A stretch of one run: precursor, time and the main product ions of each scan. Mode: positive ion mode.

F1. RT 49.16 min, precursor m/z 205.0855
| m/z | rel. int. |
|---|---|
| 109.123 | 11 |
| 121.148 | 37 |
| 123.069 | 5 |
| 135.134 | 50 |
| 147.067 | 17 |
| 149.102 | 100 |
| 159.126 | 15 |
| 161.109 | 30 |
| 163.166 | 25 |
| 169.105 | 9 |
| 187.241 | 26 |
| 188.112 | 13 |

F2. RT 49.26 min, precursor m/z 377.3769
| m/z | rel. int. |
|---|---|
| 95.085 | 9 |
| 97.065 | 7 |
| 97.101 | 11 |
| 107.085 | 5 |
| 109.101 | 18 |
| 111.117 | 10 |
| 121.101 | 9 |
| 123.117 | 23 |
| 125.096 | 11 |
| 125.132 | 5 |
| 135.116 | 5 |
| 137.132 | 9 |
| 139.111 | 4 |
| 149.132 | 10 |
| 151.148 | 6 |
| 163.148 | 4 |
| 165.163 | 2 |
| 167.142 | 15 |
| 177.163 | 4 |
| 191.179 | 11 |
| 359.366 | 8 |
| 377.381 | 100 |

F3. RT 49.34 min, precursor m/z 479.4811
| m/z | rel. int. |
|---|---|
| 109.058 | 33 |
| 111.095 | 24 |
| 123.053 | 33 |
| 125.082 | 31 |
| 137.069 | 24 |
| 139.047 | 24 |
| 151.088 | 58 |
| 153.169 | 15 |
| 165.130 | 31 |
| 179.129 | 24 |
| 191.125 | 14 |
| 193.132 | 54 |
| 207.160 | 17 |
| 233.163 | 18 |
| 319.320 | 13 |
| 435.476 | 16 |
| 443.498 | 63 |
| 449.514 | 51 |
| 450.497 | 31 |
| 460.550 | 17 |
| 461.480 | 100 |
| 462.410 | 20 |

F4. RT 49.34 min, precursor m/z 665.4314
| m/z | rel. int. |
|---|---|
| 146.981 | 28 |
| 149.059 | 16 |
| 184.073 | 18 |
| 191.105 | 6 |
| 227.201 | 4 |
| 347.256 | 10 |
| 429.217 | 7 |
| 459.262 | 5 |
| 496.274 | 4 |
| 497.232 | 14 |
| 535.294 | 14 |
| 540.472 | 33 |
| 541.476 | 100 |
| 552.290 | 9 |
| 553.294 | 38 |
| 591.357 | 29 |
| 609.358 | 18 |
| 647.421 | 34 |

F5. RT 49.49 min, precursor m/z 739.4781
| m/z | rel. int. |
|---|---|
| 184.059 | 74 |
| 184.951 | 12 |
| 227.197 | 12 |
| 228.194 | 9 |
| 255.305 | 12 |
| 256.272 | 16 |
| 257.298 | 6 |
| 556.648 | 7 |
| 598.657 | 5 |
| 679.629 | 6 |
| 680.572 | 100 |
| 681.550 | 6 |
| 721.753 | 9 |

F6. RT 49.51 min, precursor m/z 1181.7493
| m/z | rel. int. |
|---|---|
| 287.035 | 38 |
| 467.458 | 37 |
| 499.385 | 50 |
| 530.666 | 78 |
| 547.469 | 43 |
| 550.536 | 52 |
| 726.670 | 44 |
| 739.774 | 42 |
| 762.559 | 35 |
| 812.995 | 40 |
| 845.520 | 38 |
| 855.632 | 62 |
| 873.867 | 34 |
| 889.802 | 40 |
| 923.697 | 36 |
| 925.538 | 44 |
| 949.036 | 69 |
| 980.102 | 70 |
| 1146.272 | 84 |
| 1147.135 | 100 |
| 1149.804 | 50 |
| 1164.075 | 72 |

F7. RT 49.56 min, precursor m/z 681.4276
| m/z | rel. int. |
|---|---|
| 184.073 | 31 |
| 185.076 | 11 |
| 186.077 | 8 |
| 439.203 | 6 |
| 457.176 | 13 |
| 479.233 | 7 |
| 481.212 | 20 |
| 495.267 | 11 |
| 513.238 | 100 |
| 535.295 | 21 |
| 537.274 | 37 |
| 569.301 | 59 |
| 591.358 | 22 |
| 593.337 | 16 |
| 625.362 | 12 |
| 647.420 | 14 |

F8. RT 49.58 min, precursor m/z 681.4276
| m/z | rel. int. |
|---|---|
| 569.392 | 13 |
| 625.446 | 100 |
| 647.533 | 12 |

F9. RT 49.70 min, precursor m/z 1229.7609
| m/z | rel. int. |
|---|---|
| 305.103 | 42 |
| 309.371 | 100 |
| 310.169 | 80 |
| 360.812 | 37 |
| 362.417 | 52 |
| 704.633 | 64 |
| 728.558 | 48 |
| 741.627 | 47 |
| 742.678 | 47 |
| 812.996 | 33 |
| 973.773 | 39 |
| 1067.684 | 54 |
| 1093.139 | 37 |
| 1106.756 | 39 |
| 1116.544 | 35 |
| 1127.903 | 43 |
| 1169.244 | 39 |
| 1186.550 | 42 |
| 1193.991 | 50 |
| 1210.961 | 96 |
| 1211.979 | 84 |
| 1213.244 | 52 |

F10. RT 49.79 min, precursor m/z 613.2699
| m/z | rel. int. |
|---|---|
| 239.172 | 30 |
| 327.317 | 14 |
| 340.016 | 17 |
| 596.201 | 100 |

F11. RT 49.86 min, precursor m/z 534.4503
| m/z | rel. int. |
|---|---|
| 227.288 | 6 |
| 309.335 | 4 |
| 460.526 | 6 |
| 474.552 | 9 |
| 476.533 | 10 |
| 498.586 | 9 |
| 502.576 | 11 |
| 506.654 | 8 |
| 515.769 | 5 |
| 516.571 | 100 |
| 517.555 | 27 |
| 526.262 | 8 |

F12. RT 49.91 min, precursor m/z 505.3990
| m/z | rel. int. |
|---|---|
| 151.110 | 8 |
| 281.147 | 7 |
| 283.082 | 10 |
| 319.346 | 4 |
| 333.408 | 6 |
| 363.383 | 5 |
| 379.826 | 5 |
| 391.224 | 4 |
| 407.452 | 6 |
| 416.272 | 5 |
| 431.453 | 13 |
| 447.662 | 12 |
| 449.056 | 7 |
| 459.558 | 8 |
| 461.456 | 4 |
| 463.474 | 4 |
| 473.565 | 25 |
| 487.583 | 100 |
| 488.435 | 14 |
| 497.237 | 20 |

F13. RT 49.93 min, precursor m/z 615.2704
| m/z | rel. int. |
|---|---|
| 239.219 | 21 |
| 240.258 | 8 |
| 241.281 | 7 |
| 328.318 | 30 |
| 340.067 | 5 |
| 342.024 | 8 |
| 596.839 | 9 |
| 597.689 | 20 |
| 598.324 | 100 |

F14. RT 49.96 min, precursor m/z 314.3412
| m/z | rel. int. |
|---|---|
| 296.373 | 100 |
| 297.313 | 6 |

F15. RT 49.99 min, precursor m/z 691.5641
| m/z | rel. int. |
|---|---|
| 184.073 | 100 |
| 185.076 | 27 |
| 186.077 | 11 |

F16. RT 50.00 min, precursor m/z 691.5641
| m/z | rel. int. |
|---|---|
| 184.019 | 100 |
| 185.009 | 30 |
| 186.007 | 12 |
| 672.669 | 5 |
| 673.623 | 20 |

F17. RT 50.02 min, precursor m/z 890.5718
| m/z | rel. int. |
|---|---|
| 623.585 | 26 |
| 624.594 | 100 |
| 858.694 | 48 |
| 873.017 | 8 |

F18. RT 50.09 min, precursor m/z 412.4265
| m/z | rel. int. |
|---|---|
| 123.097 | 5 |
| 167.161 | 7 |
| 283.278 | 5 |
| 301.244 | 14 |
| 338.419 | 12 |
| 352.414 | 13 |
| 354.240 | 5 |
| 356.238 | 5 |
| 359.368 | 5 |
| 366.443 | 7 |
| 370.223 | 4 |
| 377.297 | 70 |
| 393.654 | 5 |
| 394.435 | 100 |
| 395.448 | 61 |

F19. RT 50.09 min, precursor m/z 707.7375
| m/z | rel. int. |
|---|---|
| 184.073 | 100 |
| 185.076 | 35 |
| 186.077 | 26 |
| 354.371 | 4 |

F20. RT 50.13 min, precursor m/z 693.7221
| m/z | rel. int. |
|---|---|
| 124.999 | 5 |
| 184.073 | 100 |
| 185.076 | 18 |
| 186.077 | 6 |
| 340.356 | 7 |
| 354.372 | 30 |

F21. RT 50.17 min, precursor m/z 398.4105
| m/z | rel. int. |
|---|---|
| 97.101 | 7 |
| 99.080 | 6 |
| 109.065 | 9 |
| 127.075 | 11 |
| 354.371 | 6 |
| 368.388 | 13 |
| 370.403 | 100 |
| 380.387 | 53 |

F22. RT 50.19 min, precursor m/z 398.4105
| m/z | rel. int. |
|---|---|
| 127.121 | 7 |
| 299.218 | 21 |
| 338.378 | 7 |
| 368.448 | 9 |
| 380.441 | 100 |
| 381.371 | 28 |

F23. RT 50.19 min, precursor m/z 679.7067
| m/z | rel. int. |
|---|---|
| 184.073 | 100 |
| 185.076 | 16 |
| 340.356 | 37 |

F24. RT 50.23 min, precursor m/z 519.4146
| m/z | rel. int. |
|---|---|
| 238.270 | 5 |
| 281.181 | 4 |
| 407.302 | 5 |
| 459.463 | 7 |
| 461.441 | 9 |
| 463.426 | 10 |
| 473.562 | 5 |
| 483.589 | 9 |
| 487.475 | 11 |
| 490.385 | 5 |
| 501.486 | 100 |
| 502.435 | 9 |

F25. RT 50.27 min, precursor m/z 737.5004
| m/z | rel. int. |
|---|---|
| 184.037 | 49 |
| 185.079 | 5 |
| 255.244 | 9 |
| 311.332 | 5 |
| 552.673 | 20 |
| 595.644 | 11 |
| 596.613 | 100 |
| 661.593 | 34 |
| 677.724 | 4 |
| 679.585 | 7 |
| 681.685 | 5 |
| 718.865 | 6 |
| 719.784 | 11 |
| 720.693 | 5 |

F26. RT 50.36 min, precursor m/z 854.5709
| m/z | rel. int. |
|---|---|
| 183.989 | 100 |
| 599.539 | 5 |
| 767.560 | 49 |
| 769.756 | 4 |
| 795.646 | 5 |
| 836.850 | 10 |
| 837.756 | 13 |

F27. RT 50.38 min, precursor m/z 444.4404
| m/z | rel. int. |
|---|---|
| 99.125 | 8 |
| 111.061 | 6 |
| 115.065 | 100 |
| 125.114 | 6 |
| 133.062 | 5 |
| 141.032 | 4 |
| 151.194 | 4 |
| 153.196 | 5 |
| 179.218 | 5 |
| 191.135 | 6 |
| 193.236 | 5 |
| 339.395 | 5 |
| 426.451 | 16 |
| 427.401 | 16 |

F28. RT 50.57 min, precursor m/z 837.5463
| m/z | rel. int. |
|---|---|
| 125.000 | 5 |
| 146.981 | 38 |
| 184.073 | 100 |
| 185.077 | 11 |
| 207.997 | 6 |
| 227.200 | 19 |
| 228.204 | 10 |
| 340.356 | 6 |
| 394.432 | 4 |
| 547.471 | 11 |
| 569.450 | 16 |
| 654.498 | 5 |
| 654.616 | 10 |

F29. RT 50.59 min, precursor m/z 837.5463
| m/z | rel. int. |
|---|---|
| 651.657 | 11 |
| 652.678 | 100 |
| 752.664 | 50 |
| 778.843 | 24 |
| 819.769 | 9 |

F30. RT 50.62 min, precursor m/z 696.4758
| m/z | rel. int. |
|---|---|
| 184.072 | 31 |
| 185.076 | 14 |
| 186.077 | 13 |
| 227.200 | 17 |
| 228.203 | 12 |
| 255.230 | 11 |
| 281.246 | 29 |
| 309.278 | 26 |
| 311.293 | 22 |
| 480.238 | 15 |
| 481.247 | 12 |
| 527.252 | 45 |
| 528.256 | 100 |
| 536.300 | 26 |
| 537.301 | 15 |
| 583.313 | 26 |
| 584.319 | 90 |
| 592.363 | 28 |
| 623.387 | 11 |
| 640.378 | 22 |
| 648.422 | 19 |
| 660.637 | 17 |

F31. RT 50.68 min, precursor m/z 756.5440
| m/z | rel. int. |
|---|---|
| 184.094 | 100 |
| 185.070 | 25 |
| 186.064 | 9 |
| 697.625 | 13 |

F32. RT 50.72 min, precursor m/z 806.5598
| m/z | rel. int. |
|---|---|
| 184.010 | 100 |
| 185.021 | 30 |
| 186.036 | 9 |
| 621.565 | 8 |
| 665.672 | 17 |
| 719.646 | 6 |
| 747.611 | 8 |
| 788.793 | 9 |

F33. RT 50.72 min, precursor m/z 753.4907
| m/z | rel. int. |
|---|---|
| 146.981 | 91 |
| 184.073 | 31 |
| 547.470 | 8 |
| 548.473 | 36 |
| 569.452 | 19 |
| 570.455 | 100 |
| 693.440 | 9 |
| 694.447 | 72 |

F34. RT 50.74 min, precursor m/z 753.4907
| m/z | rel. int. |
|---|---|
| 569.574 | 15 |
| 570.563 | 18 |
| 693.586 | 92 |
| 694.543 | 100 |

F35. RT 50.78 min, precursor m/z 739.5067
| m/z | rel. int. |
|---|---|
| 155.010 | 4 |
| 184.072 | 100 |
| 185.076 | 13 |

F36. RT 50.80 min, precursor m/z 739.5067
| m/z | rel. int. |
|---|---|
| 184.018 | 47 |
| 184.913 | 5 |
| 555.523 | 4 |
| 556.586 | 6 |
| 598.578 | 27 |
| 608.741 | 13 |
| 623.662 | 4 |
| 624.597 | 5 |
| 679.621 | 50 |
| 680.534 | 100 |
| 681.585 | 10 |
| 721.495 | 19 |
| 722.717 | 5 |

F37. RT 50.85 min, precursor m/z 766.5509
| m/z | rel. int. |
|---|---|
| 184.049 | 100 |
| 184.814 | 5 |
| 372.447 | 16 |
| 583.614 | 4 |
| 623.577 | 5 |
| 625.612 | 38 |
| 672.746 | 4 |
| 679.577 | 18 |
| 690.822 | 5 |
| 706.628 | 9 |
| 707.587 | 61 |
| 708.744 | 20 |
| 747.787 | 5 |
| 748.723 | 18 |
| 749.705 | 31 |

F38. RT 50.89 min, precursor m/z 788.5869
| m/z | rel. int. |
|---|---|
| 183.989 | 71 |
| 601.606 | 7 |
| 602.630 | 8 |
| 603.601 | 100 |
| 647.605 | 13 |
| 703.568 | 12 |
| 729.560 | 20 |
| 730.633 | 31 |
| 770.798 | 13 |
| 771.693 | 6 |

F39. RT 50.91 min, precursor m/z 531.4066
| m/z | rel. int. |
|---|---|
| 111.056 | 5 |
| 273.167 | 41 |
| 291.183 | 32 |
| 345.217 | 100 |
| 475.300 | 12 |
| 512.687 | 6 |
| 513.459 | 64 |

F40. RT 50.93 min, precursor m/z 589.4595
| m/z | rel. int. |
|---|---|
| 251.276 | 4 |
| 265.245 | 6 |
| 339.296 | 9 |
| 341.281 | 4 |
| 353.382 | 5 |
| 477.149 | 6 |
| 488.580 | 5 |
| 501.570 | 9 |
| 515.588 | 8 |
| 529.481 | 17 |
| 531.498 | 49 |
| 532.716 | 4 |
| 533.453 | 13 |
| 539.495 | 4 |
| 545.578 | 4 |
| 553.664 | 7 |
| 557.584 | 9 |
| 559.549 | 4 |
| 570.595 | 17 |
| 571.569 | 100 |
| 572.529 | 11 |

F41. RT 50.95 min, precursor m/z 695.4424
| m/z | rel. int. |
|---|---|
| 184.073 | 100 |
| 185.076 | 30 |
| 186.077 | 22 |
| 193.158 | 6 |
| 221.153 | 34 |
| 363.171 | 51 |
| 419.233 | 48 |
| 475.295 | 12 |
| 527.253 | 10 |
| 555.323 | 5 |
| 583.315 | 20 |
| 639.377 | 21 |
| 695.443 | 11 |

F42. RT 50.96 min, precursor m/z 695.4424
| m/z | rel. int. |
|---|---|
| 184.022 | 8 |
| 363.185 | 6 |
| 419.236 | 19 |
| 475.347 | 20 |
| 583.397 | 11 |
| 621.449 | 6 |
| 639.428 | 100 |
| 647.507 | 69 |
| 677.563 | 7 |

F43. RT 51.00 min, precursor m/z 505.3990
| m/z | rel. int. |
|---|---|
| 447.452 | 6 |
| 449.473 | 7 |
| 487.525 | 100 |
| 497.211 | 8 |

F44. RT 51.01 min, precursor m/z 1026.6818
| m/z | rel. int. |
|---|---|
| 227.217 | 17 |
| 255.231 | 15 |
| 283.261 | 12 |
| 284.148 | 6 |
| 361.350 | 10 |
| 497.505 | 11 |
| 520.672 | 11 |
| 521.596 | 16 |
| 522.547 | 21 |
| 540.219 | 6 |
| 765.830 | 5 |
| 783.876 | 8 |
| 841.764 | 6 |
| 845.779 | 5 |
| 846.709 | 12 |
| 863.752 | 10 |
| 903.520 | 13 |
| 966.595 | 8 |
| 993.964 | 9 |
| 994.989 | 21 |
| 1008.804 | 100 |
| 1009.820 | 70 |

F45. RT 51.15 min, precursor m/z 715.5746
| m/z | rel. int. |
|---|---|
| 184.047 | 100 |
| 655.551 | 29 |
| 656.546 | 21 |
| 697.691 | 19 |

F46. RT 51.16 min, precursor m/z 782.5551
| m/z | rel. int. |
|---|---|
| 184.087 | 100 |
| 185.063 | 23 |
| 186.056 | 8 |
| 641.732 | 13 |
| 695.561 | 7 |
| 723.681 | 31 |
| 724.766 | 4 |
| 764.810 | 5 |

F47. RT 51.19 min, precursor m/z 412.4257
| m/z | rel. int. |
|---|---|
| 300.350 | 5 |
| 301.201 | 7 |
| 338.309 | 9 |
| 394.434 | 100 |
| 395.385 | 9 |

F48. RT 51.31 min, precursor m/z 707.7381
| m/z | rel. int. |
|---|---|
| 184.073 | 100 |
| 185.076 | 28 |
| 186.077 | 17 |
| 354.372 | 28 |

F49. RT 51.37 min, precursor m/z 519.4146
| m/z | rel. int. |
|---|---|
| 432.486 | 9 |
| 463.414 | 8 |
| 473.555 | 6 |
| 483.506 | 6 |
| 487.508 | 12 |
| 501.583 | 100 |
| 502.515 | 8 |

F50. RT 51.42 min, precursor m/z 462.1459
| m/z | rel. int. |
|---|---|
| 94.981 | 6 |
| 109.101 | 20 |
| 123.116 | 17 |
| 127.961 | 6 |
| 141.091 | 5 |
| 149.044 | 47 |
| 150.043 | 12 |
| 167.055 | 17 |
| 207.027 | 7 |
| 225.041 | 11 |
| 226.040 | 16 |
| 249.136 | 5 |
| 271.836 | 6 |
| 277.849 | 5 |
| 314.992 | 7 |
| 325.988 | 9 |
| 341.017 | 13 |
| 342.017 | 41 |
| 351.321 | 7 |
| 359.026 | 41 |
| 360.028 | 100 |
| 445.455 | 9 |

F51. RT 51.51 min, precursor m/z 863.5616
| m/z | rel. int. |
|---|---|
| 577.572 | 9 |
| 581.343 | 7 |
| 597.428 | 8 |
| 599.551 | 5 |
| 603.598 | 17 |
| 651.691 | 8 |
| 677.731 | 5 |
| 678.617 | 67 |
| 731.792 | 6 |
| 732.675 | 19 |
| 778.627 | 6 |
| 805.711 | 9 |
| 831.761 | 100 |
| 845.681 | 28 |
| 846.615 | 7 |
| 854.730 | 5 |

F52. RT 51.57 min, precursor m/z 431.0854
| m/z | rel. int. |
|---|---|
| 98.984 | 8 |
| 149.044 | 24 |
| 151.041 | 8 |
| 167.055 | 7 |
| 201.127 | 5 |
| 202.130 | 4 |
| 341.017 | 8 |
| 342.017 | 7 |
| 343.015 | 49 |
| 359.027 | 17 |
| 360.028 | 14 |
| 361.025 | 100 |
| 431.086 | 18 |

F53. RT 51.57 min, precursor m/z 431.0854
| m/z | rel. int. |
|---|---|
| 341.071 | 17 |
| 342.080 | 15 |
| 343.039 | 100 |

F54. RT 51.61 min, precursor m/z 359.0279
| m/z | rel. int. |
|---|---|
| 95.086 | 58 |
| 97.101 | 58 |
| 102.915 | 32 |
| 103.058 | 28 |
| 109.101 | 49 |
| 111.118 | 43 |
| 116.053 | 85 |
| 121.101 | 53 |
| 135.116 | 42 |
| 139.935 | 34 |
| 149.132 | 63 |
| 163.148 | 100 |
| 191.179 | 56 |
| 251.046 | 70 |
| 265.026 | 81 |
| 329.089 | 33 |

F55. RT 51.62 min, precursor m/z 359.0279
| m/z | rel. int. |
|---|---|
| 116.062 | 5 |
| 135.137 | 7 |
| 149.101 | 12 |
| 197.155 | 5 |
| 207.229 | 5 |
| 233.273 | 13 |
| 243.239 | 4 |
| 245.256 | 9 |
| 253.282 | 5 |
| 255.301 | 6 |
| 256.244 | 5 |
| 289.303 | 9 |
| 298.324 | 5 |
| 299.275 | 7 |
| 302.210 | 5 |
| 303.239 | 24 |
| 312.298 | 4 |
| 317.359 | 7 |
| 340.651 | 22 |
| 341.323 | 100 |
| 342.234 | 26 |
| 343.095 | 5 |

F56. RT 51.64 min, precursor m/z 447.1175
| m/z | rel. int. |
|---|---|
| 149.023 | 18 |
| 149.044 | 27 |
| 149.059 | 13 |
| 151.041 | 7 |
| 167.055 | 8 |
| 225.043 | 5 |
| 341.018 | 8 |
| 342.016 | 9 |
| 343.015 | 52 |
| 359.027 | 17 |
| 360.028 | 14 |
| 361.025 | 100 |
| 429.372 | 4 |
| 431.086 | 9 |

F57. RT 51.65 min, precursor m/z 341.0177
| m/z | rel. int. |
|---|---|
| 91.057 | 2 |
| 324.986 | 41 |
| 341.017 | 100 |

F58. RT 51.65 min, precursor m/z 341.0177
| m/z | rel. int. |
|---|---|
| 265.305 | 5 |
| 281.309 | 6 |
| 325.042 | 100 |
| 326.076 | 7 |

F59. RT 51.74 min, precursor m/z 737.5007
| m/z | rel. int. |
|---|---|
| 104.879 | 4 |
| 184.073 | 100 |
| 185.075 | 12 |
| 186.076 | 6 |
| 228.110 | 4 |
| 327.167 | 5 |
| 342.003 | 6 |
| 549.307 | 10 |
| 554.485 | 10 |
| 605.370 | 16 |
| 639.436 | 33 |
| 661.432 | 15 |

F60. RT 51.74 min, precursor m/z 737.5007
| m/z | rel. int. |
|---|---|
| 184.163 | 9 |
| 551.639 | 5 |
| 552.628 | 30 |
| 596.604 | 20 |
| 639.561 | 30 |
| 647.591 | 5 |
| 678.653 | 21 |
| 679.597 | 100 |
| 681.702 | 6 |
| 691.694 | 4 |
| 705.894 | 4 |
| 707.268 | 4 |
| 719.697 | 18 |
| 720.734 | 4 |

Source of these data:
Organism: Homo sapiens
MS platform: LTQ Orbitrap Velos
Preparation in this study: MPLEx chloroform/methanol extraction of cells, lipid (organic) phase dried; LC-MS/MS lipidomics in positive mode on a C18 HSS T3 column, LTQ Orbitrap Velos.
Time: 24 h
Method: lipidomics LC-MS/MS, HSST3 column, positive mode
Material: primary lung fibroblasts
Treatment: icMERS-CoV infection
Dataset: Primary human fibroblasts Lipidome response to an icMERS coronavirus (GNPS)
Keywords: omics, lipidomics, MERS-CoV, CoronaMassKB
